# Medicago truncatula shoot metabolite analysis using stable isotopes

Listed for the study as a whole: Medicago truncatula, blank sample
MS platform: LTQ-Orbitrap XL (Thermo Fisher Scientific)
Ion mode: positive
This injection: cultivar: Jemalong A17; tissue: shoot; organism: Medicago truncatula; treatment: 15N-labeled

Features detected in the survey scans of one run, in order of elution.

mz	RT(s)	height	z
291.196	2167	2.3e5	1
167.013	2169	2.8e5	1
125.986	2169	1.8e5	-
522.356	2171	1.3e5	-
496.341	2180	6.2e5	-
877.423	2180	1.8e5	1
523.353	2180	1.4e5	1
894.450	2180	1.2e5	1
497.338	2182	6.6e5	1
1027.513	2184	4.0e5	1
266.233	2198	5.0e5	1
694.402	2198	4.9e5	1
659.365	2198	2.5e5	1
699.358	2198	2.5e5	1
358.165	2198	2.0e5	2
677.376	2199	4.3e5	1
497.312	2199	2.2e5	1
105.070	2201	2.6e5	1
242.586	2201	1.5e5	2
460.270	2201	1.2e5	1
795.336	2202	7.6e5	1
233.581	2202	5.8e5	2
165.076	2202	3.5e5	1
285.134	2202	3.1e5	1
425.137	2202	2.4e5	1
267.123	2202	2.3e5	1
489.228	2202	2.1e5	1
406.154	2202	2.1e5	2
369.170	2202	1.9e5	1
811.311	2202	1.9e5	1
281.102	2202	1.7e5	1
222.073	2202	1.3e5	2
471.133	2204	1.3e5	1
1039.549	2212	2.6e5	1
1053.565	2212	1.9e5	1
549.081	2234	1.3e5	-
1177.543	2236	4.6e5	1
128.396	2236	3.8e5	-
597.257	2236	3.8e5	2
128.507	2236	2.4e5	-
